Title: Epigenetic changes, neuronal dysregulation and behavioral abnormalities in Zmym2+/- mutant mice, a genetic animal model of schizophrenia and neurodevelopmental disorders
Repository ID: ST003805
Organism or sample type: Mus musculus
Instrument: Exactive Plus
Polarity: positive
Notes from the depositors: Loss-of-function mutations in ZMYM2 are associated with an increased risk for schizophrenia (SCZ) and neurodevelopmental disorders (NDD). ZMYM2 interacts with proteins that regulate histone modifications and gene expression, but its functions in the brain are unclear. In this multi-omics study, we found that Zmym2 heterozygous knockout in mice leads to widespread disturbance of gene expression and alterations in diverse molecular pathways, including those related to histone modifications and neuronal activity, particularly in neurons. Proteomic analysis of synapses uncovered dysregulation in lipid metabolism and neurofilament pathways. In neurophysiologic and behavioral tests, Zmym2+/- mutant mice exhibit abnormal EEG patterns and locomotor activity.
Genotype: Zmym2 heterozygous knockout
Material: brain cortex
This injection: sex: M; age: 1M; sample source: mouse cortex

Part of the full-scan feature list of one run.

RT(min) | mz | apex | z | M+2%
0.50 | 236.071 | 4.8e6 | 1 | 4
0.55 | 252.045 | 1.4e6 | 1 | 9
0.57 | 296.065 | 3.9e6 | 1 | 7
0.59 | 258.110 | 1.9e6 | 1 | 1
0.60 | 263.146 | 2.0e6 | 1 | 1
0.64 | 400.157 | 1.7e6 | 1 | 2
0.65 | 575.124 | 8.5e5 | 1 | 9
0.65 | 241.154 | 9.5e5 | 1 | -
0.66 | 307.043 | 4.0e6 | 1 | 7
0.66 | 443.082 | 7.5e5 | 1 | 7
0.68 | 427.108 | 2.0e6 | 1 | 2
0.68 | 295.066 | 1.1e6 | 1 | -
0.69 | 291.069 | 1.5e6 | 1 | 1
0.78 | 275.073 | 2.0e6 | 1 | -
0.80 | 289.089 | 1.2e6 | 1 | 2
0.81 | 257.063 | 1.9e6 | 1 | 1
0.81 | 324.047 | 1.1e6 | 1 | 31
0.81 | 278.232 | 2.9e6 | 1 | 1
0.81 | 246.206 | 2.4e6 | 1 | 1
3.18 | 320.279 | 1.0e6 | 1 | 2
3.38 | 334.295 | 1.1e6 | 1 | 3
3.39 | 394.207 | 8.4e5 | 1 | 3
3.53 | 233.117 | 9.3e5 | 1 | -
3.53 | 348.310 | 8.2e5 | 1 | 3
3.54 | 480.244 | 8.9e5 | 1 | 5
3.58 | 246.242 | 1.1e6 | 1 | -
3.64 | 226.180 | 1.6e6 | 1 | -
3.64 | 566.280 | 8.2e5 | 1 | 6
3.66 | 282.203 | 3.0e6 | 1 | 1
3.66 | 228.195 | 3.0e6 | 1 | 1
3.66 | 362.326 | 7.9e5 | 1 | 3
3.66 | 250.177 | 1.0e6 | 1 | -
3.67 | 378.212 | 8.8e5 | 1 | 3
3.73 | 276.195 | 9.6e6 | 1 | 2
3.73 | 316.188 | 7.1e6 | 1 | 2
3.76 | 327.008 | 2.9e6 | 1 | 101
3.76 | 331.002 | 9.2e5 | 1 | 12
3.77 | 223.063 | 1.4e6 | 1 | 10
3.77 | 263.056 | 1.0e6 | - | -
3.83 | 317.172 | 2.1e6 | 1 | 2
3.83 | 277.179 | 8.4e5 | 1 | -
3.83 | 274.274 | 1.2e7 | 1 | 2
3.86 | 466.175 | 1.2e6 | 1 | 4
3.86 | 449.153 | 9.3e5 | 1 | -
3.87 | 243.159 | 8.4e5 | 1 | -
3.89 | 288.289 | 7.7e7 | 1 | 2
3.89 | 236.071 | 1.0e7 | - | -
3.91 | 239.161 | 1.7e6 | 1 | -
3.91 | 300.289 | 3.6e6 | 1 | 2
3.91 | 230.248 | 3.0e6 | 1 | -
3.92 | 276.196 | 7.4e5 | 1 | -
3.93 | 244.263 | 4.7e6 | 1 | 1
3.95 | 327.077 | 2.0e6 | 1 | -
3.95 | 304.299 | 1.3e6 | 1 | 2
3.95 | 237.075 | 1.1e6 | - | -
3.98 | 430.888 | 2.4e6 | 1 | 78
3.98 | 452.870 | 1.5e6 | 1 | 78
3.98 | 428.891 | 1.3e6 | 1 | -
3.98 | 450.873 | 8.1e5 | 1 | -
3.98 | 434.882 | 7.9e5 | 1 | 25
4.02 | 343.295 | 5.0e6 | 1 | 2
4.02 | 304.284 | 3.4e6 | 1 | 2
4.02 | 365.277 | 1.8e6 | 1 | -
4.03 | 235.169 | 8.3e5 | 1 | -
4.05 | 302.305 | 4.1e7 | 1 | 2
4.05 | 299.162 | 2.6e6 | 1 | 2
4.05 | 277.180 | 1.8e6 | 1 | 2
4.05 | 221.117 | 9.3e5 | 1 | -
4.08 | 223.063 | 1.7e6 | 1 | 10
4.08 | 337.074 | 1.2e6 | 1 | 14
4.08 | 297.082 | 9.5e5 | - | -
4.09 | 258.279 | 4.8e6 | 1 | 1
4.12 | 316.321 | 2.6e7 | 1 | 2
4.12 | 279.159 | 8.8e6 | 1 | 2
4.12 | 301.141 | 2.7e6 | 1 | 2
4.15 | 328.320 | 9.6e5 | 1 | 2
4.16 | 332.279 | 9.2e5 | 1 | -
4.17 | 376.305 | 2.0e6 | 1 | 3
4.17 | 420.331 | 1.7e6 | 1 | 4
4.17 | 464.358 | 1.0e6 | 1 | 5
4.19 | 285.242 | 9.7e5 | 1 | -
4.20 | 332.331 | 1.6e6 | 1 | 2
4.20 | 302.269 | 1.1e6 | 1 | -
4.20 | 324.250 | 7.5e5 | 1 | -
4.24 | 285.206 | 2.2e6 | 1 | -
4.24 | 272.294 | 2.0e6 | 1 | -
4.27 | 273.206 | 7.7e5 | 1 | -
4.28 | 399.250 | 6.9e6 | 1 | 3
4.28 | 297.203 | 1.8e6 | 1 | 2
4.29 | 310.237 | 3.3e6 | 1 | 2
4.29 | 282.279 | 8.1e5 | 1 | -
4.30 | 322.271 | 2.1e6 | 1 | 2
4.30 | 300.289 | 1.9e6 | 1 | 2
4.33 | 332.315 | 1.1e6 | 1 | 2
4.36 | 284.331 | 1.3e6 | 1 | 3
4.36 | 374.362 | 9.2e5 | 1 | 4
4.36 | 330.336 | 1.3e8 | 1 | 2
4.36 | 371.326 | 1.8e6 | 1 | 3
4.36 | 369.124 | 7.9e5 | 1 | -
4.37 | 304.248 | 9.6e5 | 1 | -
4.40 | 395.276 | 1.4e6 | - | -
4.40 | 403.232 | 1.3e7 | 1 | 3
4.40 | 425.214 | 8.0e6 | 1 | 4
4.40 | 434.274 | 1.7e6 | 1 | 5
4.40 | 329.159 | 1.7e6 | 1 | 3
4.41 | 302.305 | 8.2e5 | 1 | -
4.43 | 286.310 | 1.7e7 | 1 | 2
4.48 | 372.347 | 1.8e6 | 1 | 3
4.49 | 299.221 | 8.1e5 | 1 | -
4.52 | 356.352 | 7.4e6 | 1 | 3
4.52 | 389.111 | 1.3e6 | 1 | 17
4.52 | 297.082 | 1.1e6 | - | -
4.55 | 346.331 | 1.3e6 | 1 | 3
4.58 | 344.352 | 5.8e6 | 1 | 3
4.58 | 404.337 | 7.6e5 | 1 | 4
4.59 | 313.273 | 1.3e6 | 1 | -
4.59 | 312.326 | 1.1e6 | 1 | 3
4.61 | 326.269 | 3.5e6 | 1 | 2
4.61 | 331.224 | 1.3e6 | 1 | -
4.61 | 344.225 | 1.0e6 | 1 | 6
4.62 | 810.557 | 9.9e5 | 1 | 16
4.62 | 370.295 | 1.8e7 | 1 | 3
4.62 | 678.478 | 5.3e6 | 1 | -
4.62 | 722.504 | 3.2e6 | 1 | 10
4.62 | 766.531 | 1.9e6 | 1 | 14
4.62 | 384.310 | 8.1e5 | 1 | -
4.62 | 227.128 | 7.4e5 | 1 | -
4.63 | 414.321 | 2.5e7 | 1 | 4
4.63 | 590.426 | 1.0e7 | 1 | 8
4.63 | 634.452 | 7.8e6 | 1 | 9
4.63 | 459.351 | 7.5e6 | 1 | 2
4.63 | 397.295 | 3.5e6 | 1 | 3
4.64 | 458.347 | 2.7e7 | - | -
4.64 | 502.374 | 2.1e7 | 1 | 6
4.64 | 546.400 | 1.6e7 | 1 | 6
4.64 | 343.211 | 1.5e6 | 1 | 3
4.64 | 441.321 | 9.0e5 | - | -
4.66 | 300.326 | 7.7e5 | 1 | -
4.67 | 568.340 | 2.0e6 | 1 | 8
4.68 | 400.342 | 2.2e6 | 1 | 3
4.68 | 251.047 | 1.7e6 | 1 | -
4.69 | 526.293 | 4.0e6 | 1 | 5
4.69 | 544.340 | 3.1e6 | 1 | 5
4.71 | 502.293 | 1.8e6 | 1 | 5
4.74 | 325.235 | 2.8e7 | 1 | 2
4.74 | 303.253 | 7.8e6 | 1 | 2
4.74 | 285.242 | 5.9e6 | 1 | 2
4.74 | 627.480 | 2.5e6 | 1 | 8
4.74 | 538.317 | 2.2e6 | 1 | 5
4.74 | 320.279 | 1.3e6 | 1 | -
4.74 | 341.209 | 1.0e6 | 1 | -
4.77 | 379.238 | 8.3e5 | 1 | -
4.81 | 496.340 | 5.4e6 | 1 | 5
4.81 | 507.271 | 1.5e6 | 1 | 7
4.82 | 502.316 | 1.6e7 | 1 | 6
4.82 | 485.290 | 8.0e6 | 1 | 6
4.82 | 516.332 | 3.8e6 | 1 | 6
4.82 | 543.343 | 2.6e6 | - | -
4.82 | 512.415 | 1.0e6 | 1 | 5
4.82 | 424.363 | 1.7e6 | 1 | -
4.82 | 468.389 | 1.6e6 | 1 | 4
4.82 | 380.337 | 1.1e6 | 1 | -
4.82 | 428.337 | 9.5e5 | 1 | -
4.82 | 472.363 | 8.3e5 | 1 | 5
4.83 | 358.368 | 5.4e7 | 1 | 3
4.85 | 426.357 | 9.1e5 | 1 | -
4.86 | 399.358 | 7.5e5 | 1 | 4
4.92 | 314.341 | 7.7e6 | 1 | 2
4.94 | 496.340 | 4.4e7 | 1 | 5
4.94 | 518.322 | 4.5e6 | 1 | 5
4.96 | 454.293 | 1.1e6 | 1 | 3
4.99 | 522.355 | 4.3e6 | 1 | 6
5.01 | 430.389 | 8.3e5 | 1 | 4
5.02 | 420.332 | 1.3e7 | 1 | 4
5.02 | 339.250 | 3.6e6 | 1 | 2
5.02 | 317.268 | 7.7e5 | 1 | -
5.02 | 403.305 | 7.5e5 | 1 | 4
5.06 | 401.266 | 7.4e5 | 1 | 4
5.06 | 356.352 | 1.6e6 | 1 | 2
5.10 | 300.290 | 1.0e6 | 1 | -
5.10 | 371.101 | 8.4e5 | 1 | 19
5.11 | 522.356 | 8.6e6 | 1 | 5
5.11 | 544.337 | 7.7e5 | 1 | 6
5.12 | 438.379 | 7.6e5 | 1 | -
5.14 | 278.245 | 8.6e5 | 1 | -
5.15 | 256.263 | 3.7e6 | 1 | 2
5.22 | 532.337 | 9.8e5 | 1 | 5
5.22 | 510.356 | 1.1e7 | 1 | 5
5.22 | 428.373 | 1.1e6 | 1 | 4
5.28 | 566.348 | 2.9e6 | 1 | 5
5.28 | 297.279 | 7.7e5 | 1 | -
5.30 | 362.326 | 1.5e7 | - | -
5.30 | 438.244 | 1.5e6 | - | -
5.31 | 762.503 | 1.1e6 | 1 | -
5.31 | 257.247 | 1.1e7 | 1 | -
5.31 | 654.331 | 9.5e6 | 1 | 7
5.31 | 221.226 | 3.9e6 | - | -
5.31 | 271.263 | 3.7e6 | 1 | -
5.31 | 363.329 | 3.4e6 | 1 | -
5.31 | 637.304 | 3.4e6 | 1 | 9
